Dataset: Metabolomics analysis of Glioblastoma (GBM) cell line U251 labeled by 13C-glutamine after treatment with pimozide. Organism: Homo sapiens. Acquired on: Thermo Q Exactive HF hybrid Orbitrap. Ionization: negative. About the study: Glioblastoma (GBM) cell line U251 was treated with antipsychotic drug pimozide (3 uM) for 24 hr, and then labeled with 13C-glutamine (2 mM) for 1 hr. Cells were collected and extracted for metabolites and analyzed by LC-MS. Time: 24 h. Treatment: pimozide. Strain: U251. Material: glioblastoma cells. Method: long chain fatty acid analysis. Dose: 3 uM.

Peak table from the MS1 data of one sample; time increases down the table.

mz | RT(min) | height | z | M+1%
360.944 | 13.69 | 2.9e5 | - | -
480.363 | 13.69 | 7.9e4 | - | -
406.950 | 13.70 | 5.9e5 | 1 | 15
382.236 | 13.70 | 3.2e5 | - | -
362.941 | 13.70 | 2.3e5 | - | -
410.944 | 13.70 | 2.1e5 | - | -
443.301 | 13.70 | 1.9e5 | - | -
364.938 | 13.70 | 9.6e4 | - | -
626.310 | 13.70 | 9.5e4 | - | -
415.164 | 13.70 | 8.6e4 | - | -
358.948 | 13.70 | 1.6e5 | - | -
669.401 | 13.70 | 1.3e5 | 1 | 50
582.158 | 13.70 | 1.0e5 | - | -
239.129 | 13.70 | 8.0e4 | - | -
404.953 | 13.70 | 3.1e5 | - | -
355.286 | 13.71 | 1.7e5 | - | -
333.018 | 13.71 | 8.7e4 | - | -
584.498 | 13.71 | 2.2e5 | - | -
351.203 | 13.71 | 8.1e4 | - | -
585.502 | 13.72 | 1.4e5 | - | -
285.244 | 13.72 | 2.7e5 | 1 | 20
419.338 | 13.72 | 4.0e5 | 1 | 28
406.325 | 13.72 | 1.2e5 | - | -
457.317 | 13.72 | 1.1e5 | - | -
583.495 | 13.73 | 5.5e5 | - | -
651.353 | 13.73 | 1.5e5 | 1 | 35
393.305 | 13.73 | 5.5e5 | 1 | 20
405.322 | 13.73 | 5.0e5 | - | -
379.289 | 13.73 | 4.9e5 | 1 | 19
299.259 | 13.73 | 3.8e5 | 1 | 21
395.314 | 13.73 | 2.2e5 | - | -
381.293 | 13.73 | 2.0e5 | 1 | 20
429.197 | 13.73 | 1.1e5 | - | -
383.230 | 13.73 | 7.6e4 | - | -
566.400 | 13.73 | 1.1e5 | - | -
551.380 | 13.73 | 3.8e5 | 1 | 31
321.244 | 13.74 | 4.0e5 | 1 | 23
367.245 | 13.74 | 2.9e5 | 1 | 23
568.306 | 13.74 | 1.6e5 | 1 | 34
372.161 | 13.74 | 1.4e5 | - | -
